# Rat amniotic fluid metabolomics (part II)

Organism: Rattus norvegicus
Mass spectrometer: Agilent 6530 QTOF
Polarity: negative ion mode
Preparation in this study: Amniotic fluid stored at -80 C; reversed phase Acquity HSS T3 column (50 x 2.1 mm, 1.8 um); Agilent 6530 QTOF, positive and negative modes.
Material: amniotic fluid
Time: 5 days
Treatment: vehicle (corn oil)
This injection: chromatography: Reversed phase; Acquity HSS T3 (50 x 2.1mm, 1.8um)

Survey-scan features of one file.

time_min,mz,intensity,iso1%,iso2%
29.05,102.933,3.4e3,-,-
29.05,102.953,2.5e3,-,-
29.05,508.873,9.1e2,-,-
29.10,260.901,1.4e3,-,-
29.11,190.907,9.2e2,-,-
29.15,232.913,1.5e3,-,-
29.17,248.962,1.5e3,-,-
29.17,209.833,1.1e3,-,-
29.17,482.875,9.5e2,-,-
29.17,189.916,9.4e2,-,-
29.20,271.836,9.8e2,-,-
29.22,298.863,9.4e2,-,-
29.25,684.608,4.6e3,49,44
29.25,694.637,3.3e3,60,16
29.25,248.964,1.6e3,-,-
29.28,304.913,1.8e3,-,-
29.30,201.884,2.5e3,-,-
29.30,174.876,1.0e3,-,-
29.30,278.904,9.6e2,-,-
29.30,189.912,9.1e2,-,-
29.30,218.959,1.3e3,-,-
29.31,190.903,1.1e3,-,-
29.33,197.809,9.6e2,-,-
29.37,246.888,9.8e2,-,-
29.41,102.953,2.7e3,-,-
29.41,173.929,2.1e3,-,-
29.41,222.840,1.2e3,-,-
29.42,192.928,9.4e2,-,-
29.43,346.902,1.1e3,-,-
29.43,245.893,1.0e3,-,-
29.45,269.840,1.0e3,-,-
29.47,231.869,1.3e3,-,-
29.48,232.914,1.5e3,-,-
29.50,173.926,2.3e3,-,-
29.50,209.834,1.2e3,-,-
29.50,440.887,9.9e2,-,-
29.52,155.865,1.2e3,-,-
29.54,102.941,3.8e3,-,-
29.55,278.908,1.2e3,-,-
29.56,440.884,9.5e2,-,-
